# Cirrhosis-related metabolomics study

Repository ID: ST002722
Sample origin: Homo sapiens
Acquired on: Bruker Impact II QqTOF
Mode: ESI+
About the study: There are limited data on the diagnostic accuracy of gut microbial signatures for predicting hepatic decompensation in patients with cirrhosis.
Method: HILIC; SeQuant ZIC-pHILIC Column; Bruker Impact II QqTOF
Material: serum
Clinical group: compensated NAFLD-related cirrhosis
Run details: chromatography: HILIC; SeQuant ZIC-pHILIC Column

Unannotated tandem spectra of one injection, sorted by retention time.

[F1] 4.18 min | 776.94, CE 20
89.06 | 100
133.09 | 74
147.11 | 44
103.08 | 42
191.13 | 38
177.12 | 31
87.08 | 24
115.12 | 24
101.06 | 22
87.05 | 18

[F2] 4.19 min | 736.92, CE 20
89.06 | 100
133.09 | 66
103.08 | 55
147.11 | 34
177.12 | 24
191.13 | 23
87.05 | 21
145.13 | 20
101.06 | 18
129.10 | 16

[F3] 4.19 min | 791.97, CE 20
89.06 | 100
133.09 | 98
103.08 | 58
147.11 | 54
191.13 | 37
177.12 | 31
145.13 | 29
205.15 | 23
159.14 | 21
101.10 | 21

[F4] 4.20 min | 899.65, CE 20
450.33 | 100
899.65 | 62
432.32 | 40
451.33 | 28
414.31 | 23
433.32 | 11
415.31 | 7
452.34 | 5
897.63 | 2
448.31 | 2

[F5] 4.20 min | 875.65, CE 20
450.33 | 100
451.33 | 24
858.62 | 24
467.36 | 20
859.62 | 16
875.64 | 15
432.32 | 15
89.06 | 14
133.09 | 13
103.08 | 9

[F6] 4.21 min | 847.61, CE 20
89.06 | 100
133.09 | 88
103.08 | 63
147.11 | 45
847.60 | 26
87.05 | 25
177.12 | 24
159.14 | 24
87.08 | 23
101.10 | 23

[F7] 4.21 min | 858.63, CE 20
450.33 | 100
133.09 | 40
89.06 | 36
432.32 | 33
858.62 | 31
451.33 | 28
147.11 | 25
103.08 | 25
414.31 | 18
177.12 | 18

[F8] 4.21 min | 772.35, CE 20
89.06 | 100
133.09 | 81
103.08 | 55
147.11 | 46
191.13 | 29
177.12 | 27
101.10 | 22
101.06 | 21
159.14 | 19
87.08 | 19

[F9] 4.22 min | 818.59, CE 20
89.06 | 100
133.09 | 88
103.08 | 66
367.15 | 49
147.11 | 45
191.13 | 37
177.12 | 36
101.10 | 26
161.12 | 25
87.05 | 24

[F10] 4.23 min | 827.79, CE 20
89.06 | 100
133.09 | 63
103.08 | 58
147.11 | 45
191.13 | 38
377.14 | 25
177.12 | 25
131.11 | 22
87.05 | 21
159.14 | 20

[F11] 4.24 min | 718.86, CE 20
89.06 | 100
133.09 | 53
103.08 | 43
147.11 | 23
177.12 | 23
191.13 | 21
117.10 | 19
87.08 | 13
101.10 | 13
87.05 | 13

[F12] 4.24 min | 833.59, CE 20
89.06 | 100
133.09 | 67
103.08 | 57
147.11 | 36
177.12 | 34
426.32 | 30
87.05 | 30
101.10 | 30
145.13 | 24
191.13 | 24

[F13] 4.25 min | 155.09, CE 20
109.08 | 100
128.08 | 79
100.08 | 27
82.07 | 19
70.07 | 10
110.08 | 7
67.03 | 6
129.08 | 5
155.09 | 4

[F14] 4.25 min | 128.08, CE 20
100.08 | 100
70.07 | 94
128.08 | 21
101.08 | 10

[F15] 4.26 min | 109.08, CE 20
109.08 | 100
82.07 | 66
67.03 | 61

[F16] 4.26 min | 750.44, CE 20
301.13 | 100
302.13 | 20
89.06 | 19
750.44 | 13
133.09 | 11
103.08 | 10
299.15 | 9
147.11 | 6
87.09 | 5
191.13 | 4

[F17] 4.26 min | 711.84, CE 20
89.06 | 100
133.09 | 69
103.08 | 68
147.11 | 38
191.13 | 37
710.16 | 37
450.33 | 35
177.12 | 31
101.06 | 18
205.15 | 18

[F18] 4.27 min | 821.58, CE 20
89.06 | 100
133.09 | 64
103.08 | 52
147.11 | 48
101.06 | 27
87.08 | 25
191.13 | 24
87.05 | 23
159.14 | 22
115.12 | 22

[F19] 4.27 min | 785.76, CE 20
89.06 | 100
133.09 | 79
103.08 | 62
333.15 | 53
184.08 | 48
147.11 | 47
191.13 | 34
177.12 | 25
785.60 | 24
783.59 | 21

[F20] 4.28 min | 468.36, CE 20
414.31 | 100
432.32 | 51
415.31 | 33
450.33 | 23
433.32 | 16
339.28 | 10
451.33 | 8
416.32 | 5
158.09 | 5
321.27 | 4

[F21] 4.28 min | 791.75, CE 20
89.06 | 100
133.09 | 92
103.08 | 57
147.11 | 49
177.12 | 41
191.13 | 32
87.05 | 27
115.12 | 22
87.08 | 21
159.14 | 21

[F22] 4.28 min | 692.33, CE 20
89.06 | 100
133.09 | 59
103.08 | 49
147.11 | 37
191.13 | 25
177.12 | 20
101.10 | 20
87.08 | 17
117.10 | 17
243.14 | 15

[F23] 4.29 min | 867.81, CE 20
89.06 | 100
103.08 | 61
133.09 | 56
147.11 | 39
87.08 | 30
191.13 | 26
101.06 | 26
159.14 | 22
177.12 | 22
450.33 | 21

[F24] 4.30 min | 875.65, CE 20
450.33 | 100
451.33 | 26
858.62 | 26
875.64 | 20
467.36 | 17
432.32 | 14
859.62 | 13
89.06 | 12
133.09 | 9
103.08 | 6

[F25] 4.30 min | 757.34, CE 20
184.08 | 100
89.06 | 98
133.09 | 73
103.08 | 49
147.11 | 47
191.13 | 25
87.05 | 25
177.12 | 23
101.06 | 20
87.09 | 20

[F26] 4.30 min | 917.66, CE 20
450.33 | 100
899.65 | 47
900.65 | 29
451.33 | 24
467.36 | 20
432.32 | 19
901.65 | 8
471.18 | 8
414.31 | 7
89.06 | 6

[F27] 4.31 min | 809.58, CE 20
89.06 | 100
103.08 | 78
133.09 | 77
147.11 | 52
191.13 | 33
177.12 | 31
184.08 | 26
101.06 | 25
145.13 | 24
87.08 | 23

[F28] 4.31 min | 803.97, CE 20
89.06 | 100
133.09 | 77
103.08 | 53
147.11 | 44
87.08 | 28
191.13 | 27
177.12 | 25
101.10 | 23
145.13 | 21
159.14 | 20

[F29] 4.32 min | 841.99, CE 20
89.06 | 100
133.09 | 60
103.08 | 53
147.11 | 51
450.33 | 37
87.09 | 34
191.13 | 29
159.14 | 27
177.12 | 26
117.10 | 21

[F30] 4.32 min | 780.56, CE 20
333.15 | 100
133.09 | 51
89.06 | 48
103.08 | 31
184.08 | 30
147.11 | 26
191.13 | 26
101.10 | 19
334.16 | 18
87.08 | 18

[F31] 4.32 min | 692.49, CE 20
89.06 | 100
133.09 | 76
147.11 | 60
103.08 | 51
177.12 | 32
191.13 | 27
690.50 | 20
145.13 | 19
85.07 | 19
101.06 | 17

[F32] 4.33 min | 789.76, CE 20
89.06 | 100
133.09 | 71
103.08 | 53
147.11 | 45
191.14 | 26
205.15 | 26
787.61 | 25
184.08 | 24
101.10 | 24
159.14 | 21

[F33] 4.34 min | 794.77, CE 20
89.06 | 100
133.09 | 64
103.08 | 42
147.11 | 41
177.12 | 26
191.14 | 21
161.12 | 19
101.10 | 18
117.09 | 18
87.08 | 17

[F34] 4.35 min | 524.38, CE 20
524.38 | 100
184.08 | 68
522.36 | 53
104.11 | 34
185.08 | 5
506.37 | 4
105.12 | 3
463.24 | 2
521.35 | 2
86.10 | 2

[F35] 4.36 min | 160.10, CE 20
98.06 | 100
142.09 | 70
160.10 | 36
70.07 | 29
69.04 | 29
86.06 | 26
98.10 | 25

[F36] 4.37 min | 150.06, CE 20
86.06 | 100
90.04 | 6
87.07 | 4
108.05 | 3
136.04 | 3

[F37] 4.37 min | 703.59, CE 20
184.08 | 100
703.59 | 50
89.06 | 30
133.09 | 20
147.11 | 14
103.08 | 14
701.57 | 13
185.08 | 8
87.05 | 7
101.06 | 7

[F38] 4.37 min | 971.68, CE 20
520.35 | 100
522.36 | 77
524.38 | 73
521.35 | 33
523.37 | 22
525.38 | 20
971.68 | 4
526.38 | 3
969.67 | 3

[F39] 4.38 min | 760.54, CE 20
758.58 | 100
184.08 | 76
89.06 | 60
133.09 | 47
760.59 | 36
103.08 | 27
147.11 | 26
191.13 | 18
177.12 | 16
101.10 | 12

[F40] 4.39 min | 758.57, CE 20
758.58 | 100
184.08 | 69
89.06 | 48
133.09 | 41
103.08 | 34
147.11 | 25
191.13 | 17
87.05 | 11
177.12 | 10
101.10 | 10

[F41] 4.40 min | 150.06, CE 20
86.06 | 100
136.04 | 7
90.04 | 6
92.05 | 4
87.07 | 4
108.05 | 3

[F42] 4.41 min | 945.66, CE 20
496.35 | 100
497.35 | 29
498.36 | 5
945.67 | 3
494.33 | 3

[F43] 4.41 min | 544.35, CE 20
544.35 | 100
184.08 | 69
104.11 | 55
542.34 | 8
526.34 | 5
185.08 | 4
105.12 | 3
86.10 | 2
528.36 | 2

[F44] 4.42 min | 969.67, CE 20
520.35 | 100
522.36 | 56
524.38 | 38
521.35 | 30
523.37 | 16
525.39 | 7
969.66 | 2
496.35 | 2

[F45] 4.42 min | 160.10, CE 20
98.06 | 100
142.09 | 72
98.10 | 34
160.10 | 34
69.04 | 31
70.07 | 28
124.08 | 21

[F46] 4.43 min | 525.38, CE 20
184.08 | 100
104.11 | 75
525.38 | 40
523.37 | 39
522.36 | 13
185.08 | 10
105.12 | 6
506.37 | 5
86.10 | 4
258.12 | 2

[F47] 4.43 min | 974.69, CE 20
524.38 | 100
522.36 | 80
525.38 | 30
523.37 | 29
521.35 | 13
520.35 | 8
526.39 | 6
496.35 | 4
971.68 | 2

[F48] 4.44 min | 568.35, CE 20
568.35 | 100
184.08 | 54
104.11 | 46
153.07 | 8

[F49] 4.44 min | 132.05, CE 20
86.10 | 100
106.07 | 46

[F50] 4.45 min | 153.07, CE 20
109.08 | 100
128.08 | 73
100.08 | 29
82.07 | 25
136.04 | 18
70.07 | 17
67.03 | 8
92.05 | 6
108.05 | 4
110.08 | 4

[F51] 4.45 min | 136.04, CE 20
92.05 | 100
108.05 | 48

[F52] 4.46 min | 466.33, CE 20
414.31 | 100
432.32 | 52
450.33 | 30
415.31 | 23
433.32 | 15
339.28 | 10
451.33 | 8
412.29 | 7
430.30 | 5
184.08 | 5

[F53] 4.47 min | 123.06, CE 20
123.06 | 100
80.05 | 57

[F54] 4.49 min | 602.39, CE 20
153.07 | 100
341.31 | 16
154.08 | 12
299.15 | 10

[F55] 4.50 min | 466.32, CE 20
414.31 | 100
432.32 | 49
450.33 | 30
415.31 | 26
339.28 | 13
412.29 | 12
433.32 | 12
451.33 | 9
184.08 | 8
430.30 | 8

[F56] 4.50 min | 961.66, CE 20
496.35 | 100
497.35 | 30
520.35 | 11
510.36 | 7
961.67 | 7
516.30 | 6
450.33 | 5
494.33 | 5
498.35 | 4
498.29 | 4

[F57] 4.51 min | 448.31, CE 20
414.31 | 100
415.31 | 28
432.32 | 27
448.31 | 14
339.28 | 13
433.32 | 7
76.04 | 7
321.26 | 7
309.27 | 5
158.09 | 4

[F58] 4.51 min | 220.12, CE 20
139.08 | 100
121.07 | 88
185.09 | 86
167.08 | 82
149.07 | 69
85.03 | 63
93.07 | 51
107.05 | 40
111.09 | 25
79.06 | 23

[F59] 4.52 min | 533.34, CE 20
462.28 | 100
516.31 | 70
498.30 | 44
480.29 | 37
463.28 | 26
517.31 | 21
533.34 | 18
499.30 | 16
337.26 | 15
481.29 | 12

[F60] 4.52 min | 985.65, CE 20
520.35 | 100
522.36 | 50
521.35 | 34
524.38 | 33
523.36 | 14
985.67 | 9
496.35 | 9
525.38 | 7

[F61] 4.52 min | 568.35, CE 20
568.35 | 100
184.08 | 75
104.11 | 61

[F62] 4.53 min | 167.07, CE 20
121.08 | 100

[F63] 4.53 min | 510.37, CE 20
510.36 | 100
184.08 | 71
104.11 | 64
508.39 | 27
508.35 | 18

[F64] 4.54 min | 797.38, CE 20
496.35 | 100
89.06 | 51
133.09 | 43
103.08 | 35
497.35 | 23
101.10 | 18
147.11 | 18
87.05 | 17
191.13 | 17
177.12 | 14

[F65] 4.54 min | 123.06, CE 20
123.06 | 100
80.05 | 51

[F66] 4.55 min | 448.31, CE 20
414.31 | 100
432.32 | 22
448.32 | 21
415.31 | 21
339.28 | 15
76.04 | 10
309.27 | 8
433.32 | 7
355.27 | 6
158.09 | 6

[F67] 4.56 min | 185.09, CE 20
93.07 | 100
79.06 | 81
121.07 | 69
139.08 | 68

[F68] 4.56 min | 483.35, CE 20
466.33 | 100
412.29 | 86
430.30 | 45
413.30 | 29
448.31 | 28
467.33 | 25
337.26 | 23
184.08 | 17
431.31 | 14
104.11 | 13

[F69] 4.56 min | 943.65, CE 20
496.35 | 100
497.35 | 27
494.33 | 5
498.35 | 4

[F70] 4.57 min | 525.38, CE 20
184.08 | 100
104.11 | 85
525.38 | 46
523.37 | 39
522.36 | 17
185.08 | 9
105.11 | 6
506.37 | 6
86.10 | 5
505.36 | 3

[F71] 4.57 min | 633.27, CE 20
633.27 | 100
299.15 | 16
631.25 | 12
427.16 | 8
89.06 | 8

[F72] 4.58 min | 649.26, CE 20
649.26 | 100
299.15 | 82
103.08 | 54
89.06 | 48
133.09 | 40
647.24 | 37
331.14 | 36
547.23 | 31
414.31 | 28
325.13 | 28

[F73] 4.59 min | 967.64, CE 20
520.35 | 100
522.36 | 36
521.35 | 25
524.38 | 10
523.37 | 7
496.35 | 6
518.33 | 3
965.63 | 2
516.31 | 2

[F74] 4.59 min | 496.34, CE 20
496.35 | 100
184.08 | 93
104.11 | 63
478.34 | 6
185.08 | 5
494.33 | 4
105.11 | 4
86.10 | 3

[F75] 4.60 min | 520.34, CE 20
184.08 | 100
520.35 | 90
104.11 | 73
185.08 | 5
502.34 | 4
105.11 | 4
86.10 | 3
518.33 | 2

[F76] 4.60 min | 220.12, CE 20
185.09 | 100
121.07 | 92
149.07 | 87
85.03 | 73
167.08 | 66
139.08 | 55
93.07 | 52
107.05 | 41
79.06 | 38
203.10 | 27

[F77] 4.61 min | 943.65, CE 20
496.35 | 100
497.35 | 27
494.33 | 4
498.36 | 4

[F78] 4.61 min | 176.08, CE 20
130.07 | 100

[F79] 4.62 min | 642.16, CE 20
642.16 | 100
89.06 | 11

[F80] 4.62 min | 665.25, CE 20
665.26 | 100
89.06 | 68
315.14 | 56
448.31 | 54
133.09 | 50
103.08 | 37
443.16 | 37
450.33 | 33
647.24 | 29
529.22 | 27

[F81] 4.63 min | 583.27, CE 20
583.27 | 100
299.15 | 70
581.25 | 33
286.14 | 10
300.15 | 8

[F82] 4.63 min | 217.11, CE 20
185.09 | 100
85.03 | 85
149.07 | 76
121.07 | 74
167.08 | 70
139.08 | 63
93.07 | 52
107.05 | 49
203.10 | 28
79.06 | 25

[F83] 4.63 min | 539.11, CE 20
539.12 | 100
184.08 | 29
104.11 | 21

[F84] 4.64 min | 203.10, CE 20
125.10 | 100
93.07 | 80
85.03 | 78

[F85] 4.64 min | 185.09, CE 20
121.07 | 100
85.03 | 66
79.06 | 64
93.07 | 54
107.06 | 52
139.08 | 45

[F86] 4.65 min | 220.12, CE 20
121.07 | 100
185.09 | 89
149.07 | 80
85.03 | 71
139.08 | 62
167.08 | 60
93.07 | 55
107.05 | 40
203.10 | 24
79.06 | 21

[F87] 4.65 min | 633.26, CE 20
633.27 | 100
299.15 | 12
631.25 | 11
89.06 | 6
427.16 | 6
416.32 | 6
429.17 | 5
301.12 | 5

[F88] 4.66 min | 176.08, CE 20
130.07 | 100

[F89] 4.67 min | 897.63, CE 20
448.31 | 100
450.33 | 86
432.32 | 38
449.32 | 28
451.33 | 25
414.31 | 19
897.63 | 16
89.06 | 9
433.32 | 8
496.35 | 6

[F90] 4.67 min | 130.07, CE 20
130.07 | 100
86.10 | 66
70.07 | 59

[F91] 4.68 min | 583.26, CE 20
583.27 | 100
299.15 | 57
581.24 | 33
300.15 | 14
297.13 | 10
295.12 | 9
286.14 | 9

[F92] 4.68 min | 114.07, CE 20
70.07 | 100
114.07 | 98

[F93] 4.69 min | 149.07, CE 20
86.06 | 100

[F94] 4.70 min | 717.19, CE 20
89.06 | 100
133.09 | 67
191.13 | 34
147.11 | 31
103.08 | 30
87.05 | 26
177.12 | 21

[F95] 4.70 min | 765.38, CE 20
89.06 | 100
133.09 | 55
103.08 | 50
147.11 | 36
301.12 | 27
191.13 | 20
87.08 | 19
117.10 | 16
101.06 | 14

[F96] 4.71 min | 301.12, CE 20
255.12 | 100
301.12 | 59

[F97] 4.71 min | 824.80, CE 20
89.06 | 100
133.09 | 75
103.08 | 70
524.38 | 61
147.11 | 54
522.37 | 54
496.35 | 33
191.13 | 28

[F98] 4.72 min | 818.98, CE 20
520.35 | 100
89.06 | 89
133.09 | 60
522.37 | 52
147.11 | 45
191.13 | 39
103.08 | 34
521.35 | 32
205.15 | 23

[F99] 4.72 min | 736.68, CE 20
89.06 | 100
103.08 | 61
133.09 | 56
147.11 | 30
177.12 | 27
191.13 | 24
87.08 | 21
101.06 | 21
129.10 | 20
145.13 | 19

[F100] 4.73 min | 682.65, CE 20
663.46 | 100
89.06 | 60
664.47 | 42
133.09 | 41
103.08 | 37
147.11 | 23
448.31 | 22
129.10 | 21
177.12 | 20
191.13 | 20

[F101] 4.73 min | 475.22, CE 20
355.17 | 100
162.10 | 80
120.09 | 78
475.22 | 77

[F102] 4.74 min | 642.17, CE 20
642.16 | 100
89.06 | 7

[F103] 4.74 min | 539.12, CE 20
539.12 | 100
338.35 | 9

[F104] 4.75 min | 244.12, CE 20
144.09 | 100
146.07 | 91
188.08 | 80

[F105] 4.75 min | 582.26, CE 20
299.15 | 100
582.25 | 77
286.14 | 27
297.13 | 25
295.11 | 19

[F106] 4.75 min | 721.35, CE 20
89.06 | 100
133.09 | 78
147.11 | 41
103.08 | 37
191.13 | 29
177.12 | 27
115.12 | 23
87.05 | 22

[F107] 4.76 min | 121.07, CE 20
80.05 | 100
96.05 | 23
121.07 | 20

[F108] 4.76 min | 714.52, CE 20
89.06 | 100
133.09 | 61
103.08 | 55
177.12 | 30
147.11 | 28
191.13 | 24
117.10 | 20

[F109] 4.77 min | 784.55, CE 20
333.15 | 100
89.06 | 84
133.09 | 82
184.08 | 63
784.60 | 53
103.08 | 45
782.58 | 44
147.11 | 40
87.08 | 27
191.13 | 26

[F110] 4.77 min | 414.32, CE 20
414.31 | 100
119.09 | 89

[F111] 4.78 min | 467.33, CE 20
414.31 | 100
432.32 | 60
450.33 | 34
415.31 | 30
433.32 | 17
412.29 | 16
184.08 | 15
430.30 | 11
451.33 | 11
339.28 | 9

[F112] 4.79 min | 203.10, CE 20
85.03 | 100
121.07 | 100
149.07 | 69
79.06 | 57
107.05 | 51
139.08 | 47
131.05 | 41
93.07 | 41
189.12 | 29
83.09 | 28

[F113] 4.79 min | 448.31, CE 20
414.31 | 100
448.31 | 63
415.31 | 25
432.32 | 25
309.26 | 23
355.27 | 16
339.28 | 13
433.32 | 9
76.04 | 9
337.26 | 8

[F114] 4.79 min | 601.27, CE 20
299.15 | 100
153.07 | 28
601.27 | 23
300.15 | 19
341.31 | 16
303.14 | 16
599.26 | 15
339.30 | 7

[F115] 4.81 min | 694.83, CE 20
89.06 | 100
103.08 | 51
133.09 | 48
450.33 | 32
147.11 | 26
191.13 | 22
414.31 | 18

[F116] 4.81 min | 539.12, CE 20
539.12 | 100
184.08 | 9

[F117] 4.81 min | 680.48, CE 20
663.47 | 100
89.06 | 68
664.47 | 40
133.09 | 36
103.08 | 34
117.10 | 21
678.17 | 17

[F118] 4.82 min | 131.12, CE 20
86.10 | 100
103.06 | 66
